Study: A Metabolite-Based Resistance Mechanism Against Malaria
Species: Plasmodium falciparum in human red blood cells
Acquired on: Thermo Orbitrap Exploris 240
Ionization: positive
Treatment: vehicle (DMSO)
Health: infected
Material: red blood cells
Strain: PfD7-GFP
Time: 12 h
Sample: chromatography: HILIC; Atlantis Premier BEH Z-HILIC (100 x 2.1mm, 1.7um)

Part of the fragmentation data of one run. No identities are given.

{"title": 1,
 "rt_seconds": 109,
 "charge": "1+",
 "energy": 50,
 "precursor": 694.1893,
 "peak_list": [[467.097,3],[468.103,4],[482.120,4],[483.126,11],[496.136,3],[497.142,41],[498.149,54],[557.163,79],[557.276,3],[616.176,100]]}

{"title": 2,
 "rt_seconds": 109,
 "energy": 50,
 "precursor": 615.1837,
 "peak_list": [[467.112,5],[481.127,8],[482.131,12],[495.143,7],[496.150,45],[497.156,75],[498.150,19],[556.170,72],[557.163,19],[615.183,100]]}

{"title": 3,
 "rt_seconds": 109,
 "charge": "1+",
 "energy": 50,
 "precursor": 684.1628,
 "peak_list": [[498.152,20],[521.140,100],[535.157,7],[550.175,7],[562.166,11],[579.147,17],[594.168,56],[612.181,20],[638.163,9],[656.171,16]]}

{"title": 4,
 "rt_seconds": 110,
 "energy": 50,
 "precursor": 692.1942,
 "peak_list": [[152.888,32],[228.892,30],[496.153,49],[504.056,32],[555.167,81],[614.185,100]]}

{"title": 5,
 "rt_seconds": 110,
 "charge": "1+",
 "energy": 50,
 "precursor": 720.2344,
 "peak_list": [[95.038,19],[128.037,21],[135.050,19],[230.912,20],[497.140,32],[498.149,35],[557.161,58],[616.174,100],[688.031,22]]}

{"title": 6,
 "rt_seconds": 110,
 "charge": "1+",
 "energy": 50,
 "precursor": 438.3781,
 "peak_list": [[89.061,95],[264.882,81],[278.837,90],[375.150,100]]}

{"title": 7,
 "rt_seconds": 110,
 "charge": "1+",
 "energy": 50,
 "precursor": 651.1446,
 "peak_list": [[287.263,23],[482.123,32],[497.142,64],[498.153,43],[541.124,31],[542.139,26],[557.162,42],[600.140,27],[615.170,100]]}

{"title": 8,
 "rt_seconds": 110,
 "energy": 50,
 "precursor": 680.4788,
 "peak_list": [[119.331,91],[281.228,100],[298.463,89],[349.781,94],[588.010,84]]}

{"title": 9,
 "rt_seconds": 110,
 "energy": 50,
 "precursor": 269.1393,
 "peak_list": [[95.045,35],[131.060,100],[131.137,34],[167.911,40],[181.806,38],[269.138,91]]}

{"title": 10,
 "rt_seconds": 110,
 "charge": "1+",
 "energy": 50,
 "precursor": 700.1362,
 "peak_list": [[79.951,84],[96.205,85],[110.897,97],[116.694,100],[135.123,87],[232.391,91]]}

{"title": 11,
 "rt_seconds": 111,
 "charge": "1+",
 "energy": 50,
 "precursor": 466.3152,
 "peak_list": [[62.378,80],[82.002,82],[99.547,87],[124.518,89],[129.350,88],[202.855,78],[204.479,100],[228.428,83],[262.789,97]]}

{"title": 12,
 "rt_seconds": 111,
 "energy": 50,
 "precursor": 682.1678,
 "peak_list": [[100.915,88],[111.773,91],[253.613,100]]}

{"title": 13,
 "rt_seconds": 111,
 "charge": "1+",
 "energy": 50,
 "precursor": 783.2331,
 "peak_list": [[468.102,4],[482.120,5],[483.125,13],[497.142,36],[498.149,61],[557.162,83],[616.176,100]]}

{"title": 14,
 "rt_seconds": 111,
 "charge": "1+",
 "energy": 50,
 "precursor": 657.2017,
 "peak_list": [[81.911,56],[84.925,55],[236.199,74],[522.137,71],[616.173,100]]}

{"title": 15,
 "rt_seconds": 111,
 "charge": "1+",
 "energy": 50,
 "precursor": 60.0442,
 "peak_list": [[42.034,1],[43.018,37],[60.044,100]]}

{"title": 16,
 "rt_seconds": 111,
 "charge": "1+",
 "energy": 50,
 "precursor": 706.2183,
 "peak_list": [[352.181,89],[380.876,83],[558.169,94],[617.182,100]]}

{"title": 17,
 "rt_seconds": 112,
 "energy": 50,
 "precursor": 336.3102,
 "peak_list": [[99.590,62],[109.488,63],[228.427,100]]}

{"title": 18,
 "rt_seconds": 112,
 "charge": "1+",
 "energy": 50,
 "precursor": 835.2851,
 "peak_list": [[123.133,19],[188.016,21],[387.382,20],[497.142,35],[498.155,47],[557.163,100],[616.174,85]]}

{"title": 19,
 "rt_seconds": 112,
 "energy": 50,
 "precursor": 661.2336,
 "peak_list": [[484.135,29],[485.144,57],[497.143,37],[498.148,100],[499.152,23],[544.156,35],[557.166,58],[558.166,43],[616.178,33],[617.180,45]]}

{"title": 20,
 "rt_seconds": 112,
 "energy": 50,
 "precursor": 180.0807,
 "peak_list": [[55.054,35],[61.002,47],[73.078,96],[77.009,15],[87.026,100],[90.000,21],[107.031,13],[155.836,12],[162.057,20],[180.081,21]]}

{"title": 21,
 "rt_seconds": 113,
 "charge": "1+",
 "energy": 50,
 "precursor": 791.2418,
 "peak_list": [[140.109,18],[261.871,17],[261.907,18],[402.033,19],[497.145,48],[498.149,65],[557.162,86],[616.176,100],[642.184,31]]}

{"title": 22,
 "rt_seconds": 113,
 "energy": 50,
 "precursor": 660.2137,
 "peak_list": [[197.252,15],[481.797,16],[497.139,47],[498.149,55],[557.165,96],[616.178,100]]}

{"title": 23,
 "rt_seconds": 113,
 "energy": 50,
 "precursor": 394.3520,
 "peak_list": [[88.218,89],[92.238,85],[93.042,90],[126.681,100],[228.415,98]]}

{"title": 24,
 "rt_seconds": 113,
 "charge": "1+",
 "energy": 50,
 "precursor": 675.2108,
 "peak_list": [[71.960,64],[88.044,73],[146.102,66],[226.738,63],[238.125,63],[249.026,75],[499.154,100]]}

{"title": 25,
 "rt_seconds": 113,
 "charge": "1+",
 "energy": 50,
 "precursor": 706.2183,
 "peak_list": [[94.108,39],[197.983,39],[461.926,45],[558.164,44],[617.180,100],[684.195,34]]}

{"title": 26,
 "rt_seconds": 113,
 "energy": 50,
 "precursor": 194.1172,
 "peak_list": [[58.065,40],[97.083,18],[107.049,28],[135.044,100],[194.118,54]]}

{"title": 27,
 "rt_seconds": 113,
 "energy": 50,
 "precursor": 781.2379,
 "peak_list": [[99.885,8],[481.130,14],[495.147,32],[496.153,79],[546.557,9],[555.168,77],[614.181,100]]}

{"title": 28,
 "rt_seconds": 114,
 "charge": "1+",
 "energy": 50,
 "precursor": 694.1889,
 "peak_list": [[355.779,32],[497.142,51],[498.150,64],[499.154,78],[500.154,52],[557.167,36],[559.168,79],[616.181,79],[618.186,100]]}

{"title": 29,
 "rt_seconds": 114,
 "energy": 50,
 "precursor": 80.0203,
 "peak_list": [[42.034,40],[62.010,33],[62.014,49],[63.998,80],[64.997,50],[65.001,46],[80.020,100]]}

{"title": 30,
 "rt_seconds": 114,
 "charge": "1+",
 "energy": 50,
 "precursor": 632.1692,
 "peak_list": [[367.144,21],[428.709,21],[548.590,20],[573.158,27],[632.175,100]]}

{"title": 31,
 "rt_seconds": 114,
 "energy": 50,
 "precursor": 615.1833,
 "peak_list": [[467.108,7],[481.125,9],[482.133,18],[495.145,11],[496.150,60],[497.156,84],[498.149,22],[556.170,78],[557.162,19],[615.183,100]]}

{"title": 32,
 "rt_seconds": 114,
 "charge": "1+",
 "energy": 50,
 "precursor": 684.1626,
 "peak_list": [[498.147,19],[521.139,100],[535.162,7],[550.176,11],[579.147,16],[593.171,6],[594.168,61],[612.175,20],[638.162,14],[656.168,23]]}

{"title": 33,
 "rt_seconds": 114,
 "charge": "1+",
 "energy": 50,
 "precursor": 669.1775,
 "peak_list": [[91.230,41],[162.538,40],[269.459,45],[475.290,38],[580.721,40],[616.172,100]]}

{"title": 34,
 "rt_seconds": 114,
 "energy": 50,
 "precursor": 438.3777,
 "peak_list": [[86.107,41],[89.060,100],[186.909,41],[303.677,44]]}

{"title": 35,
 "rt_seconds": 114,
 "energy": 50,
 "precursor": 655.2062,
 "peak_list": [[85.045,84],[182.945,86],[194.206,89],[348.068,84],[366.309,100]]}

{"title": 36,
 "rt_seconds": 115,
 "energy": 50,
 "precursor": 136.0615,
 "peak_list": [[57.159,9],[60.166,11],[72.221,12],[119.035,12],[128.635,10],[136.062,100]]}

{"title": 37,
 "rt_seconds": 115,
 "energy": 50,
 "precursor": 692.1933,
 "peak_list": [[153.949,64],[251.972,40],[401.347,42],[495.154,55],[496.154,60],[555.168,72],[614.183,100]]}

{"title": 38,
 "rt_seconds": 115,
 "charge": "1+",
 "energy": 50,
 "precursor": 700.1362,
 "peak_list": [[111.114,68],[115.526,67],[119.689,71],[587.477,77],[610.139,100]]}

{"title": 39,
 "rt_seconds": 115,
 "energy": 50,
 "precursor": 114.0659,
 "peak_list": [[44.049,100],[114.066,97]]}

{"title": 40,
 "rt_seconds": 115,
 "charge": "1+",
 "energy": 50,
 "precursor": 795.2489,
 "peak_list": [[115.152,19],[160.868,20],[208.191,23],[262.973,22],[388.195,22],[497.142,51],[498.149,44],[557.166,67],[616.176,100],[676.469,22]]}

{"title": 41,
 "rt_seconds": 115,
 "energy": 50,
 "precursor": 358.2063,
 "peak_list": [[55.627,81],[82.057,86],[175.523,79],[178.718,79],[184.627,89],[228.422,100]]}

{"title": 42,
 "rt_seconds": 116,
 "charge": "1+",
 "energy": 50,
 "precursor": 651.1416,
 "peak_list": [[101.902,21],[482.116,25],[483.128,33],[497.142,47],[498.152,41],[541.137,20],[542.141,29],[557.164,52],[615.170,100],[651.142,21]]}

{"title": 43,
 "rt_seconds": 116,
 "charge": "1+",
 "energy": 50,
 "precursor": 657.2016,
 "peak_list": [[105.297,100],[108.673,95],[228.420,83],[253.104,80]]}

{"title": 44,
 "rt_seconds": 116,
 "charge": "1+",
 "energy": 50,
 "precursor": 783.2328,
 "peak_list": [[468.101,3],[482.117,4],[483.125,11],[496.134,2],[497.141,35],[498.150,54],[557.051,2],[557.163,75],[616.176,100],[657.204,2]]}

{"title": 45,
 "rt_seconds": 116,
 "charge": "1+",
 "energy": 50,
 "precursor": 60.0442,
 "peak_list": [[42.034,1],[43.018,34],[60.044,100]]}

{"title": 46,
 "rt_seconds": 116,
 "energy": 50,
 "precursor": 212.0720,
 "peak_list": [[58.065,47],[82.039,15],[150.055,100],[151.075,16],[159.956,16]]}

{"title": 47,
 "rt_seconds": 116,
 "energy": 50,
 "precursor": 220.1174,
 "peak_list": [[121.579,100]]}

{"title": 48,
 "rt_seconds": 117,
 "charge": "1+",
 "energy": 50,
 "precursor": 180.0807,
 "peak_list": [[44.979,8],[55.054,41],[61.002,37],[73.078,78],[77.010,19],[87.026,100],[90.000,16],[133.072,10],[162.058,24],[180.081,22]]}

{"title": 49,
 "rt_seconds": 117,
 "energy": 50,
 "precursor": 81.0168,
 "peak_list": [[63.006,9],[64.015,3],[65.994,18],[81.017,100]]}

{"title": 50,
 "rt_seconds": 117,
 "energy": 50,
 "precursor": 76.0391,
 "peak_list": [[42.791,34],[76.039,100]]}

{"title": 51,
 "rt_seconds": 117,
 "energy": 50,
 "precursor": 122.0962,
 "peak_list": [[56.932,7],[122.096,100]]}

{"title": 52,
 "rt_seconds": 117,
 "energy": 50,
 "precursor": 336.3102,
 "peak_list": [[58.343,80],[67.209,89],[76.571,91],[151.206,100],[178.498,79],[207.252,86]]}

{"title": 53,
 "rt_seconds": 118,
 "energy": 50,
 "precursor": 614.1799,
 "peak_list": [[465.102,3],[466.106,6],[479.115,2],[480.123,9],[481.130,15],[494.138,4],[495.146,50],[496.154,78],[555.167,80],[614.180,100]]}

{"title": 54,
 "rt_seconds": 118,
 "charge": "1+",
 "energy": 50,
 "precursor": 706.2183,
 "peak_list": [[95.726,56],[132.813,54],[145.426,60],[558.167,96],[616.182,69],[617.177,100]]}

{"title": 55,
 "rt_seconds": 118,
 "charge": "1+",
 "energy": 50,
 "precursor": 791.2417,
 "peak_list": [[223.066,8],[483.131,10],[497.144,46],[498.151,62],[538.997,10],[557.164,82],[603.559,8],[616.173,100],[620.686,9]]}

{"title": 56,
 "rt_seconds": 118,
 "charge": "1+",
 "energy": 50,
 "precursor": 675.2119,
 "peak_list": [[140.865,60],[190.150,73],[498.149,98],[507.452,58],[558.165,82],[617.183,100]]}

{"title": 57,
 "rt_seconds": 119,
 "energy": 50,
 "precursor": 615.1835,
 "peak_list": [[481.124,13],[482.133,16],[483.131,6],[495.148,8],[496.150,53],[497.155,77],[498.150,19],[556.170,73],[557.163,17],[615.183,100]]}

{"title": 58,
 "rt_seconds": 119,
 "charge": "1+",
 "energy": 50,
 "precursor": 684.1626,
 "peak_list": [[497.146,10],[498.152,24],[521.140,100],[550.178,12],[562.164,9],[579.146,15],[594.168,65],[612.178,20],[638.165,17],[656.171,22]]}

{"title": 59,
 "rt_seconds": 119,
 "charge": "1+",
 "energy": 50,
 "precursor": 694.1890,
 "peak_list": [[253.280,4],[329.933,4],[442.718,4],[482.120,4],[483.128,14],[497.142,45],[498.150,59],[557.162,77],[616.174,100],[616.302,6]]}

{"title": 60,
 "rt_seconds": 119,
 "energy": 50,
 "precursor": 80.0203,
 "peak_list": [[62.014,37],[63.998,43],[64.059,20],[64.997,43],[65.001,54],[80.020,100]]}

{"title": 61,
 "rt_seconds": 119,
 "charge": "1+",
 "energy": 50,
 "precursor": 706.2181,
 "peak_list": [[92.033,43],[192.777,46],[498.150,80],[557.163,78],[558.164,73],[617.175,100]]}

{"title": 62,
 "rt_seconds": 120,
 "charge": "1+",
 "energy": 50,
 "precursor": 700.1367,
 "peak_list": [[81.034,68],[230.769,80],[498.145,95],[537.118,100]]}

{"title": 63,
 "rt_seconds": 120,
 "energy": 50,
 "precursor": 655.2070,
 "peak_list": [[83.380,75],[99.015,62],[103.541,69],[143.816,68],[228.421,100],[359.212,71]]}

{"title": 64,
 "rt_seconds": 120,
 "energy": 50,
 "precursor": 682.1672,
 "peak_list": [[113.977,47],[115.988,46],[121.066,43],[367.227,45],[519.147,100],[592.177,46],[657.084,45]]}

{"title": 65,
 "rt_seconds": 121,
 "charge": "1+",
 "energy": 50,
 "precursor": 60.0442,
 "peak_list": [[42.034,1],[43.018,37],[60.044,100]]}

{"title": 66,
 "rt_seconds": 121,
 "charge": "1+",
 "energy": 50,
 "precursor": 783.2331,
 "peak_list": [[468.103,2],[482.117,2],[483.128,10],[497.141,27],[497.224,2],[498.150,44],[557.162,64],[616.175,100]]}

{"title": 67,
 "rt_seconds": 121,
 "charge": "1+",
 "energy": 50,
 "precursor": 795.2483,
 "peak_list": [[156.028,22],[188.023,24],[497.142,30],[498.152,81],[557.165,67],[616.175,100],[645.853,27]]}

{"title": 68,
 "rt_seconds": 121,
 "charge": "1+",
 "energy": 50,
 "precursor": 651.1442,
 "peak_list": [[482.122,20],[483.129,41],[496.137,17],[497.142,58],[498.154,33],[541.127,29],[542.143,35],[557.164,48],[592.129,21],[615.167,100]]}

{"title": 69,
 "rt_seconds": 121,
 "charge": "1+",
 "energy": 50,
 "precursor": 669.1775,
 "peak_list": [[356.115,38],[363.265,36],[454.909,43],[497.135,37],[498.147,46],[557.162,80],[616.183,100]]}

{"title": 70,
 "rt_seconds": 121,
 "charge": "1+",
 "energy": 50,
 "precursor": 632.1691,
 "peak_list": [[68.855,25],[82.121,23],[94.578,22],[573.154,37],[632.173,100]]}

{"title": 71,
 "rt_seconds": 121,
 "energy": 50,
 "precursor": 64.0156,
 "peak_list": [[40.026,94],[40.988,100],[41.052,83],[42.297,85],[42.690,86],[45.821,85],[45.893,90],[50.482,80],[54.955,88],[60.881,81]]}

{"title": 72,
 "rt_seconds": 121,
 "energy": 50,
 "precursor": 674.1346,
 "peak_list": [[231.987,23],[469.570,26],[497.146,35],[498.151,87],[521.141,31],[557.164,95],[582.086,28],[616.181,100]]}

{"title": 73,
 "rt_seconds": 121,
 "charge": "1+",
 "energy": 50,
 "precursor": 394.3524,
 "peak_list": [[62.464,100],[88.254,96]]}

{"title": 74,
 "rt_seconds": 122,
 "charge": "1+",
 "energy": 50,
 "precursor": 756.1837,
 "peak_list": [[96.964,58],[399.914,55],[498.160,61],[521.139,100],[684.278,57]]}

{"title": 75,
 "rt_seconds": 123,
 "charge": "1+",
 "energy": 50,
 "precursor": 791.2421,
 "peak_list": [[150.859,18],[190.201,16],[483.135,18],[497.142,25],[498.149,65],[557.164,62],[616.174,100]]}

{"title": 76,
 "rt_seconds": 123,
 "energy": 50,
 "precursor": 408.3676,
 "peak_list": [[56.728,84],[59.163,88],[59.565,100]]}

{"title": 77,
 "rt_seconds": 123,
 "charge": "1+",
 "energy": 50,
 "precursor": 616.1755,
 "peak_list": [[467.093,2],[468.102,4],[481.110,2],[482.118,6],[483.126,12],[496.134,3],[497.142,38],[498.149,59],[557.162,70],[616.175,100]]}

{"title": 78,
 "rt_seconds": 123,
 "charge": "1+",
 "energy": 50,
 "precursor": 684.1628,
 "peak_list": [[484.129,5],[498.148,24],[521.140,100],[535.156,7],[550.183,12],[579.148,9],[594.168,60],[612.180,17],[638.151,11],[656.174,23]]}

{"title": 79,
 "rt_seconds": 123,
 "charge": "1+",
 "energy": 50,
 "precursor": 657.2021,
 "peak_list": [[137.066,69],[498.154,84],[614.096,81],[616.182,100],[620.592,75]]}

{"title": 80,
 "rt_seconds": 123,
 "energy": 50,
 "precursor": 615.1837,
 "peak_list": [[481.125,9],[482.131,15],[495.142,8],[496.150,53],[497.155,71],[498.149,19],[555.166,6],[556.170,71],[557.163,20],[615.183,100]]}

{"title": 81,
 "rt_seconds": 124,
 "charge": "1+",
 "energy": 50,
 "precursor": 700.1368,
 "peak_list": [[122.070,56],[203.133,59],[436.105,61],[459.863,62],[537.122,64],[563.409,61],[610.149,100]]}

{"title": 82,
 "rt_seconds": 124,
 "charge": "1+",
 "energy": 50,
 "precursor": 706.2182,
 "peak_list": [[80.025,38],[498.150,49],[558.170,98],[617.172,100]]}

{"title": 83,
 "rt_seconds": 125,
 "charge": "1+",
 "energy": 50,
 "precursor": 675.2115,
 "peak_list": [[222.066,38],[259.159,45],[403.876,48],[498.142,58],[499.156,100],[558.163,51]]}

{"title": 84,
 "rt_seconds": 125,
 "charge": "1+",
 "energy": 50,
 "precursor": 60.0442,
 "peak_list": [[42.034,1],[43.018,32],[60.044,100]]}

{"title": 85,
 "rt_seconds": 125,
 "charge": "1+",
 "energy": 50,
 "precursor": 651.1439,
 "peak_list": [[481.115,22],[482.121,43],[483.129,48],[497.144,34],[498.150,40],[541.134,22],[542.140,20],[557.166,57],[615.168,100],[651.152,30]]}

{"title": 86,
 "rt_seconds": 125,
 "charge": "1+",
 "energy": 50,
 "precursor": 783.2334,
 "peak_list": [[483.126,12],[497.140,38],[498.147,65],[557.162,88],[616.174,100]]}

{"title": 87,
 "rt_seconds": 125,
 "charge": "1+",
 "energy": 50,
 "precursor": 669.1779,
 "peak_list": [[262.882,41],[497.144,75],[498.151,87],[557.157,92],[616.178,100]]}

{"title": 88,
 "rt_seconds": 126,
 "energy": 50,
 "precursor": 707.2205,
 "peak_list": [[362.259,66],[498.147,88],[616.174,86],[617.178,100]]}

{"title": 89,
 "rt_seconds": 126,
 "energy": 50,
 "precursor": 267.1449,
 "peak_list": [[64.375,81],[70.887,95],[71.413,100],[264.205,89],[267.148,91]]}

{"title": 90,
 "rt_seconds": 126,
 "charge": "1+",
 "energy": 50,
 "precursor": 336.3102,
 "peak_list": [[55.611,92],[186.877,89],[193.611,100],[226.826,87]]}

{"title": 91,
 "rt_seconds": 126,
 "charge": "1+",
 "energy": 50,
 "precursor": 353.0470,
 "peak_list": [[187.214,12],[188.158,11],[271.076,43],[353.049,100]]}

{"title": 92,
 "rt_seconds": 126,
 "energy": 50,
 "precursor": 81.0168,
 "peak_list": [[54.034,4],[63.006,11],[64.014,4],[65.993,20],[81.017,100]]}

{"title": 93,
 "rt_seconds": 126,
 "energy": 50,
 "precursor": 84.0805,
 "peak_list": [[42.034,100]]}

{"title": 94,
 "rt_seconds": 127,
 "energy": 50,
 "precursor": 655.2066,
 "peak_list": [[83.012,69],[118.863,73],[187.280,100],[197.601,72],[227.322,85],[228.431,81]]}

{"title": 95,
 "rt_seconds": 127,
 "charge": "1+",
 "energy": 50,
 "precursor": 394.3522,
 "peak_list": [[51.048,64],[69.193,67],[70.590,65],[133.659,62],[165.102,80],[228.425,93],[394.349,100]]}

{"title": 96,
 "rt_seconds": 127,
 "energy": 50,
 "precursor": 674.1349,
 "peak_list": [[326.743,28],[497.142,47],[498.153,77],[557.163,99],[616.180,100]]}

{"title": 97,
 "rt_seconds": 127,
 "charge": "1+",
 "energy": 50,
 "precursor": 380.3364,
 "peak_list": [[64.640,67],[67.019,73],[88.218,100],[93.994,74],[94.208,75],[132.226,70],[202.313,67],[264.345,69]]}

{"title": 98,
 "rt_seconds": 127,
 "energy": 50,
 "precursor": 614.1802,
 "peak_list": [[465.100,2],[466.107,5],[479.118,3],[480.123,7],[481.131,13],[494.139,3],[495.146,43],[496.154,63],[555.167,65],[614.180,100]]}

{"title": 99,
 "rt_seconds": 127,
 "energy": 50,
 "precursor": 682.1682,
 "peak_list": [[108.657,48],[175.552,62],[231.725,62],[519.149,100]]}

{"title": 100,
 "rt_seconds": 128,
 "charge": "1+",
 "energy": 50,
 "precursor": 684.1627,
 "peak_list": [[155.058,6],[498.152,30],[521.139,100],[535.156,8],[550.184,7],[579.145,15],[594.167,73],[612.176,19],[638.157,14],[656.172,18]]}
